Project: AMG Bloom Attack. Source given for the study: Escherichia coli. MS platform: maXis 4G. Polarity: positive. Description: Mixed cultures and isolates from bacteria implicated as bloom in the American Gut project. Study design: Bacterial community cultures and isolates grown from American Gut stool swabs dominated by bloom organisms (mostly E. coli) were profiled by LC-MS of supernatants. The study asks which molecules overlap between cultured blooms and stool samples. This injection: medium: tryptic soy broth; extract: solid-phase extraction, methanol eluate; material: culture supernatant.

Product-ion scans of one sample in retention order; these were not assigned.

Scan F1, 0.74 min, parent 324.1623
Other peaks (≤ 20 %) | 86.0962 112.0856 120.0803 125.0712 178.0890 201.0833 211.0857 213.0872 255.1095 301.1606
Main peaks (> 20 %) | 164.0905 183.1502 200.1502 210.0890 229.1554 269.1614 272.1351 292.1631

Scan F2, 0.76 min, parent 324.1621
Other peaks (≤ 20 %) | 86.0965 110.0707 112.0868 120.0806 164.0902 183.1234 183.1476 195.0826 201.0845 255.1098 269.1626 301.1580
Main peaks (> 20 %) | 200.1512 210.0886 213.0870 229.1528 272.1369 292.1639

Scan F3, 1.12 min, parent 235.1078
Other peaks (≤ 20 %) | 84.0447 84.0807 86.0949 87.0539 87.0983 91.0538 110.0696 114.0429 120.1306 121.0832 130.0625 136.0753 160.0726 162.0909 189.0996
Main peaks (> 20 %) | 120.0800 207.1124 235.1102

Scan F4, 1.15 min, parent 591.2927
Other peaks (≤ 20 %) | 84.0787 129.1023 136.0765 157.0952 235.0936 244.1287 251.1479 333.1453 361.1949 474.2455 517.7608 518.2665 582.2908
Main peaks (> 20 %) | 110.0695 178.1330 223.1555 332.1455 591.2911

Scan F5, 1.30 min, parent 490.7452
Other peaks (≤ 20 %) | 84.0804 110.0717 116.0701 120.0804 129.1013 217.1326 229.1549 244.1288 245.1281 261.1239 341.1822 361.6905 488.2496
Main peaks (> 20 %) | 360.6878 361.1885

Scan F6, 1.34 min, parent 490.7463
Other peaks (≤ 20 %) | 84.0807 110.0706 116.0706 129.1022 217.1334 229.1548 244.1290 245.1294 261.1245 341.1813 361.6898 488.2523
Main peaks (> 20 %) | 360.6881 361.1907

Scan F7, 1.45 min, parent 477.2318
Other peaks (≤ 20 %) | 86.0965 143.0748 145.0838 150.0537 151.0625 157.0973 168.0656 218.0994 230.1105 230.1563 250.0920 283.1056 477.2380
Main peaks (> 20 %) | 144.0805 214.0522 217.0977 229.1547 249.0907

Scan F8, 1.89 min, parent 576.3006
Other peaks (≤ 20 %) | 120.0803 213.1242 235.1187 245.1283 315.1726 331.1617 363.1786 420.2228 468.2479 468.7484
Main peaks (> 20 %) | 110.0708 155.0923 217.1206 266.1249 314.1707 419.7189 428.2129 576.2980

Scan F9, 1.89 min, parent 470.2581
Other peaks (≤ 20 %) | 130.0490 139.0856 147.0761 151.0863 153.1390 181.0985 182.1375 199.0896 209.1279 227.0874 229.1004 245.1305 452.2521 468.2819
Main peaks (> 20 %) | 181.1335 244.1289

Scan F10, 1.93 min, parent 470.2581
Other peaks (≤ 20 %) | 110.0696 123.0905 130.0470 147.0762 153.1395 181.0987 182.1347 199.0884 209.1298 227.0876 229.1010 245.1330 452.2480
Main peaks (> 20 %) | 181.1328 244.1288

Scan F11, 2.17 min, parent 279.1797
Other peaks (≤ 20 %) | 84.0419 117.0696 183.1444 185.1599 208.1540 212.1359 231.1473 256.1596 270.1751
Main peaks (> 20 %) | 84.0785 86.0940 116.0673 129.0985 230.1441

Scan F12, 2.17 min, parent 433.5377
Other peaks (≤ 20 %) | 84.0419 86.0940 101.0682 183.1453 193.1029 285.0943 296.1539 310.1338 349.1552 374.1617 389.1607 413.1503
Main peaks (> 20 %) | 110.0677 217.1128 221.0968 314.1634 388.1588 388.6604

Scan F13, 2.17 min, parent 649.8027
Other peaks (≤ 20 %) | 110.0676 193.1030 221.0970 235.1123 266.1178 285.0935 315.1659 349.1524 363.1684 388.1594 413.1493 493.7267 541.7493 542.2493
Main peaks (> 20 %) | 217.1125 314.1629 493.2246 649.8028

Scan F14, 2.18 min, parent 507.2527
Other peaks (≤ 20 %) | 84.0786 120.0764 129.0988 138.0599 147.1090 181.0912 226.1494 229.0947 240.1292 245.1614 266.1533 371.6795 377.1828 434.2038 493.2239
Main peaks (> 20 %) | 110.0678 244.1596 507.2520

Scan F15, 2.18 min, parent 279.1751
Other peaks (≤ 20 %) | 84.0393 110.0661 117.0671 120.0748 130.0988 183.1409 185.1552 208.1487 212.1284 213.1492 256.1531
Main peaks (> 20 %) | 84.0768 86.0925 116.0653 129.0964 230.1398

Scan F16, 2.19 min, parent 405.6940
Other peaks (≤ 20 %) | 84.0402 84.0766 86.0926 91.0496 119.0444 120.0748 129.0964 130.0443 137.0728 147.0381 147.0702 181.0899 245.1215 292.1165 391.1805 405.6942
Main peaks (> 20 %) | 136.0698 244.1187

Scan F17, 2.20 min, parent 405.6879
Other peaks (≤ 20 %) | 84.0755 86.0916 91.0486 119.0416 120.0737 129.0946 130.0420 137.0698 147.0355 147.0681 181.0872 227.0894 245.1183 292.1116 391.1758 405.6895
Main peaks (> 20 %) | 136.0675 244.1152

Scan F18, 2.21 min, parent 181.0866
Other peaks (≤ 20 %) | 84.0398 85.0500 97.0722 122.0757 125.0633 126.0677 146.0730 153.0539 153.0938 154.0954 159.9619 163.0777
Main peaks (> 20 %) | 181.0862

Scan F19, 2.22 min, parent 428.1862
Other peaks (≤ 20 %) | 101.0634 155.0810 183.1355 235.1019 241.0937 252.0620 266.1054 296.1390 363.1506
Main peaks (> 20 %) | 84.0376 86.0900 110.0629 166.0490 217.1022 269.0865 314.1483 380.1437 397.1363

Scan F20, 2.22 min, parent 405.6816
Other peaks (≤ 20 %) | 84.0382 84.0749 86.0895 91.0466 110.0630 119.0402 130.0399 137.0692 147.0335 147.0655 180.0642 181.0849 233.1486 245.1123
Main peaks (> 20 %) | 120.0713 129.0925 136.0654 244.1119

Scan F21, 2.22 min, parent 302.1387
Other peaks (≤ 20 %) | 86.0899 101.0645 110.0624 115.0764 116.0617 159.0805 198.1159
Main peaks (> 20 %) | 84.0377 130.0399 136.0657 147.0658 169.1206 197.1142 215.1138 227.0843 233.1106 244.1111 261.1042

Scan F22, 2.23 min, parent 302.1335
Other peaks (≤ 20 %) | 86.0883 98.0507 101.0608 115.0762 119.0387 198.1118 215.1082 245.1095
Main peaks (> 20 %) | 84.0361 130.0379 136.0636 147.0625 169.1183 197.1105 227.0830 233.1078 244.1083 261.1002

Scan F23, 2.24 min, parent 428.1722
Other peaks (≤ 20 %) | 84.0352 101.0600 104.0415 155.0763 166.0436 183.1296 211.1221 266.0959 363.1395 381.1312 397.1250
Main peaks (> 20 %) | 86.0872 110.0591 217.0952 269.0789 296.1300 314.1380 380.1316

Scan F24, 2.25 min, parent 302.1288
Other peaks (≤ 20 %) | 84.0715 101.0592 127.1103 183.0918 187.0876 245.1056
Main peaks (> 20 %) | 84.0350 86.0866 130.0354 136.0612 147.0602 169.1145 197.1079 215.1047 227.0782 233.1057 244.1033 261.0957

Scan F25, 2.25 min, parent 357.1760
Other peaks (≤ 20 %) | 183.1294 198.1035 227.1189 228.1465 325.1895 342.2153
Main peaks (> 20 %) | 84.0351 84.0715 86.0871 102.0442 115.0743 129.0882 130.0359 148.0447 213.1255 226.0949 261.1176 339.1689

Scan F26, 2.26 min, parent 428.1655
Other peaks (≤ 20 %) | 104.0400 155.0732 166.0405 183.1269 235.0892 241.0817 252.0496 266.0921 296.1260 314.1323
Main peaks (> 20 %) | 84.0333 86.0855 101.0587 110.0574 217.0922 269.0738 380.1261 397.1181

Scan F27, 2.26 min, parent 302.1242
Other peaks (≤ 20 %) | 87.0892 127.1083 129.0860 147.0583 169.1126 227.0745 233.1015 261.0900
Main peaks (> 20 %) | 84.0339 84.0702 86.0858 116.0552 130.0340 136.0590 183.0911 187.0856 197.1040 244.0999

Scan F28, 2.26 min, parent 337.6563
Other peaks (≤ 20 %) | 86.0858 110.0575 117.0600 120.0658 155.0988 181.1108 183.1278 197.1041 233.0983 244.1357 261.0927 281.1627 282.1498
Main peaks (> 20 %) | 84.0703 116.0560 129.0858 136.0593 299.1720

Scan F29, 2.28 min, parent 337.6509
Other peaks (≤ 20 %) | 84.0328 86.0840 110.0565 120.0626 129.0845 130.0308 171.0900 227.0719 233.0973 245.1001 261.0858 299.1704
Main peaks (> 20 %) | 84.0688 116.0542 136.0561 143.0977 147.0564 244.0958

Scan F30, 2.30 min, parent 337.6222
Other peaks (≤ 20 %) | 84.0297 130.0276 136.0521 144.0975 171.0836 227.0640 245.0903 261.0792 268.1195
Main peaks (> 20 %) | 143.0933 147.0515 233.0894 244.0878

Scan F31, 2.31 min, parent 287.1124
Other peaks (≤ 20 %) | 112.0681 113.0515 117.0524 120.0598 127.0648 155.0555 156.0673 157.0826 169.0799 186.1036 197.0702 215.0967
Main peaks (> 20 %) | 116.0507 142.0733 214.0936

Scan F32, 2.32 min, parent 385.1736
Other peaks (≤ 20 %) | 86.0801 127.0625 155.0525 169.1024 171.0810 216.1019 268.1162 273.1132 339.1760 385.1736
Main peaks (> 20 %) | 215.0995 272.1102

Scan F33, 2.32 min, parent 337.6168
Other peaks (≤ 20 %) | 84.0284 120.0582 130.0255 136.0503 144.0934 171.0814 227.0602 233.0850 245.0874 261.0747 268.1145
Main peaks (> 20 %) | 143.0910 147.0494 244.0843

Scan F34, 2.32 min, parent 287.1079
Other peaks (≤ 20 %) | 86.0808 110.0508 112.0655 113.0518 117.0521 120.0578 127.0627 129.0806 155.0529 156.0652 157.0799 169.0771 197.0656 215.0921
Main peaks (> 20 %) | 116.0486 142.0711 186.1006 214.0899

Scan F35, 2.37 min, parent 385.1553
Other peaks (≤ 20 %) | 86.0758 127.0566 155.0454 169.0936 171.0734 216.0920 268.1031 273.1002 385.1551
Main peaks (> 20 %) | 215.0891 272.0971

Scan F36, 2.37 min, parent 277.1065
Other peaks (≤ 20 %) | 98.0373 101.0466 115.0580 126.0246 169.0942 190.0974 212.0992 215.0895
Main peaks (> 20 %) | 84.0248 84.0609 86.0760 130.0188 147.0406 183.1058 197.0833 211.0943 227.0503 244.0735

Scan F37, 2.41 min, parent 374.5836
Other peaks (≤ 20 %) | 84.0204 84.0569 102.0261 104.0233 120.0467 129.0653 130.0489 147.0714 168.0374 215.0247 217.0732 226.0913 243.0119 245.0788
Main peaks (> 20 %) | 167.0347 185.0402 233.0302 244.0975

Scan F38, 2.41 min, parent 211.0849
Other peaks (≤ 20 %) | 86.0719 98.0309 113.0390 114.0578 127.0497 137.0325 138.0889 139.0916 153.0220 154.0306 155.0322 155.1097 166.0744 183.0982 184.1027 194.0621 195.0341
Main peaks (> 20 %) | 211.0847

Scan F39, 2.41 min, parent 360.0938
Other peaks (≤ 20 %) | 86.0716 110.0389 116.0381 120.0469 155.0757 181.0447 200.0848 201.0489 228.0716 229.0365 230.0938 244.0963 245.0593 263.0665
Main peaks (> 20 %) | 104.0232 217.0730 229.0904 360.0946

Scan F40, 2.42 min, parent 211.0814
Other peaks (≤ 20 %) | 86.0708 98.0302 114.0572 138.0868 153.0173 154.0275 155.0349 155.1071 183.0946 184.0986 194.0591 195.0344
Main peaks (> 20 %) | 211.0816

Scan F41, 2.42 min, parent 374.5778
Other peaks (≤ 20 %) | 84.0189 84.0557 86.0702 102.0240 104.0213 116.0353 120.0452 122.0231 129.0629 130.0472 147.0693 215.0218 217.0702 245.0795
Main peaks (> 20 %) | 167.0316 185.0376 233.0264 244.0931

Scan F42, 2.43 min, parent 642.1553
Other peaks (≤ 20 %) | 86.0697 115.0518 143.0751 159.0453 198.0645 212.0394 244.0571 245.0421 355.0566 357.0721 396.1063 455.0780 525.1131 640.1765 642.1548
Main peaks (> 20 %) | 226.0521 472.1004 473.1031

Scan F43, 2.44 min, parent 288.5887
Other peaks (≤ 20 %) | 83.0343 95.0305 111.0393 117.0370 138.0226 161.0573 224.0882 252.0736
Main peaks (> 20 %) | 86.0690 110.0366 116.0340 178.0783 223.0854 251.0718

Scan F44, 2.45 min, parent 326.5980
Other peaks (≤ 20 %) | 84.0162 130.0070 186.1071 191.0836 197.0641 211.0748 213.0901 227.0278 245.0528 310.1107
Main peaks (> 20 %) | 86.0678 147.0280 169.0781 185.1041 244.0489

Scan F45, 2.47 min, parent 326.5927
Other peaks (≤ 20 %) | 84.0151 115.0467 116.0303 128.0626 130.0045 186.1043 191.0809 197.0613 211.0717 213.0862 227.0237 245.0469 310.1058
Main peaks (> 20 %) | 86.0664 147.0257 169.0753 185.1009 244.0451

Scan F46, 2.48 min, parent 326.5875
Other peaks (≤ 20 %) | 84.0131 116.0286 130.0033 185.0636 195.0428 197.0578 213.0480 217.0435 227.0217 245.0386 310.0998
Main peaks (> 20 %) | 86.0652 128.0606 147.0233 169.0722 185.0980 213.0839 244.0411

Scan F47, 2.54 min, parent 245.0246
Other peaks (≤ 20 %) | 98.0193 121.0307 126.0259 148.0134 153.0001 155.0100 172.0396 217.0421 218.0452
Main peaks (> 20 %) | 120.0291 154.0081 245.0248

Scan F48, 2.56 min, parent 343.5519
Other peaks (≤ 20 %) | 86.0588 112.0371 116.0189 120.0280 127.0307 155.0127 156.0261 157.0387 186.0528 197.0169 215.0377 230.0565 243.0277 311.0483
Main peaks (> 20 %) | 142.0343 169.0340 214.0360 229.0539

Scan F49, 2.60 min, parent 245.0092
Other peaks (≤ 20 %) | 98.0119 103.0042 121.0237 152.9893 155.0017 172.0267 217.0276
Main peaks (> 20 %) | 120.0219 153.9985 245.0095

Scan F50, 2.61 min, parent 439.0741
Other peaks (≤ 20 %) | 98.0115 125.9916 184.0609 212.0413 213.0537 230.0421 296.0885 325.0700 327.0476 342.0677
Main peaks (> 20 %) | 86.0535 116.0129 183.0583 211.0394 229.0412 324.0681 326.0463 439.0740

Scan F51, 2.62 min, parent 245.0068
Other peaks (≤ 20 %) | 98.0115 121.0223 130.9816 152.9886 154.9966 172.0262 217.0287
Main peaks (> 20 %) | 120.0209 153.9970 245.0069

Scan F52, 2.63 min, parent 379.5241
Other peaks (≤ 20 %) | 169.0144 183.0248 246.0125 345.0185
Main peaks (> 20 %) | 84.0030 102.0048 118.0284 120.0222 143.0481 171.0301 199.0105 217.0285 226.9924 229.0065 245.0090 268.0351 326.0130 344.0156

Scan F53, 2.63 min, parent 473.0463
Other peaks (≤ 20 %) | 120.0222 217.0286 230.0461 245.0091 376.0406 473.0466
Main peaks (> 20 %) | 229.0434

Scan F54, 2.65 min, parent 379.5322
Other peaks (≤ 20 %) | 183.0278 246.0166 316.0174 326.0218 345.0263
Main peaks (> 20 %) | 84.0045 102.0062 118.0311 120.0246 143.0511 171.0334 199.0155 217.0333 226.9978 229.0123 245.0157 268.0407 344.0222

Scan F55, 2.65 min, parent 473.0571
Other peaks (≤ 20 %) | 120.0239 217.0328 230.0518 245.0149 376.0488 473.0560
Main peaks (> 20 %) | 229.0484

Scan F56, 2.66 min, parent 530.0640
Other peaks (≤ 20 %) | 120.0275 230.0563 274.0339 284.0139 302.0171 303.0195 376.0573 399.0270
Main peaks (> 20 %) | 127.0301 155.0129 229.0539 530.0638

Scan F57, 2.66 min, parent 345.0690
Other peaks (≤ 20 %) | 111.0242 147.0123 165.9869 183.0667 217.0556 227.0017 227.0779 234.0186 244.0229 252.0446 255.0588
Main peaks (> 20 %) | 86.0580 110.0226 116.0186 178.0558 223.0565 229.0539 251.0392

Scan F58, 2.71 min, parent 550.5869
Other peaks (≤ 20 %) | 120.0354 127.0384 133.0103 155.0234 183.0811 213.0077 217.0526 231.0304 235.0566 245.0371 252.0397 263.0409 337.0987 360.0585 365.0825 399.0551
Main peaks (> 20 %) | 136.0242 230.0276

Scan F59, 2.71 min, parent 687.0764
Other peaks (≤ 20 %) | 86.0641 120.0347 157.0386 167.0187 171.0124 185.0220 189.0174 207.0352 212.0237 230.0713 534.0178
Main peaks (> 20 %) | 217.0012 218.0105 229.0690 331.0529 440.0865 684.1155 685.1115

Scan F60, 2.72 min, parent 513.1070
Other peaks (≤ 20 %) | 84.0144 86.0660 101.0351 120.0382 126.0099 195.0440 199.0744 217.0568 227.0236 246.0299 292.0639 342.0618 344.0622 455.1060 456.1091 472.1252
Main peaks (> 20 %) | 171.0888 245.0278

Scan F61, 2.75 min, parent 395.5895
Other peaks (≤ 20 %) | 110.0357 127.0486 168.0287 230.0979
Main peaks (> 20 %) | 86.0689 116.0354 120.0429 136.0329 145.0304 155.0332 217.0303 217.0668 229.0252 229.0857 245.0535 261.0462 350.1108 394.0587

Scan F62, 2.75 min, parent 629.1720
Other peaks (≤ 20 %) | 120.0434 211.0796 473.1322
Main peaks (> 20 %) | 86.0706 127.0468 155.0340 183.0940 213.0601 217.0677 229.0840 230.0443 244.0547 328.1224 373.1094 383.1104 401.0968 627.1592 629.1745

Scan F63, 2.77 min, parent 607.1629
Other peaks (≤ 20 %) | 86.0720 120.0464 155.0366 183.0971 185.1125 213.0264 213.1000 217.0717 229.0890 231.0508 245.0582 259.0828 287.0675 337.1278 365.1129 594.1525
Main peaks (> 20 %) | 136.0364 230.0484

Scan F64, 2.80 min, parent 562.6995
Other peaks (≤ 20 %) | 195.0708 229.0688 326.1011 345.1100 391.1327 405.1263
Main peaks (> 20 %) | 118.0605 120.0543 171.1120 199.0648 199.1013 217.0868 227.0535 245.0734 292.1027 342.1075 344.1073 455.1677

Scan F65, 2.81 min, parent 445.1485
Other peaks (≤ 20 %) | 86.0783 120.0550 127.0591 137.0493 155.0477 230.1066 236.0954 286.1154 384.1479 400.1181
Main peaks (> 20 %) | 136.0459 217.0870 229.1047 235.0935 245.0739 263.0819 383.1458 399.1166

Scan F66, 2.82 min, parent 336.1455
Other peaks (≤ 20 %) | 98.0379 103.0324 126.0291 167.0892 169.0991 195.0751 197.0901 199.1037 217.0880 245.0836 294.1216 296.1364 314.1237
Main peaks (> 20 %) | 86.0791 120.0572 132.0758 171.1157 183.0928

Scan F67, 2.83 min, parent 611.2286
Other peaks (≤ 20 %) | 86.0791 101.0507 120.0568 195.0755 217.0915 229.1101 230.0683 246.0701 287.0945 296.1396 342.1154 395.1883 425.1845 455.1760 583.2103
Main peaks (> 20 %) | 169.1008 197.0904 245.0658

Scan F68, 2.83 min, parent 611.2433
Other peaks (≤ 20 %) | 86.0818 101.0527 120.0596 169.1043 195.0795 197.0941 217.0947 229.1156 230.0736 246.0756 287.0991 295.1386 296.1453 395.1981 425.1932 583.2224 584.2260
Main peaks (> 20 %) | 245.0712

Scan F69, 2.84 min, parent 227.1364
Other peaks (≤ 20 %) | 84.0694 87.0832 89.0391 98.0794 111.0369 114.0714 121.0401 147.0591 154.1357 181.0658 182.1212 183.0665 183.1305 198.0762 199.0482 199.1487
Main peaks (> 20 %) | 86.0820 227.1363

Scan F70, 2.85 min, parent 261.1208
Other peaks (≤ 20 %) | 86.0819 103.0373 113.0184 114.0705 121.0661 170.0795 188.1161 216.1063 233.1318
Main peaks (> 20 %) | 120.0624 261.1205

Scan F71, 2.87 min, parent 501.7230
Other peaks (≤ 20 %) | 127.0690 155.0607 183.1267 230.1268 261.0883 286.1389 376.1772 384.1863
Main peaks (> 20 %) | 86.0852 120.0641 136.0582 185.1408 213.1330 217.1067 229.1256 245.0983 383.1814 399.1538

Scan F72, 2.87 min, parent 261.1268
Other peaks (≤ 20 %) | 91.0431 93.0568 105.0554 114.0620 114.0763 121.0660 132.0654 134.0359 168.0526 216.1147 220.0789 233.1398
Main peaks (> 20 %) | 86.0858 120.0648 188.1201 261.1243

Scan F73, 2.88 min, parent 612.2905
Other peaks (≤ 20 %) | 86.0879 169.1154 171.1303 175.0519 197.1090 217.1127 227.0802 288.1228 342.1467 455.2179
Main peaks (> 20 %) | 120.0677 174.0472 199.1243 245.0889 259.1284 287.1213 344.1465 583.2643

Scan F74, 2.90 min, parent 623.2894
Other peaks (≤ 20 %) | 86.0886 156.0881 167.0682 183.1359 217.1154 230.1406 245.1071 281.1258 309.1194 395.1614 396.1659 440.2146 441.2200 447.1866 607.2668
Main peaks (> 20 %) | 212.0855 229.1363 606.2610
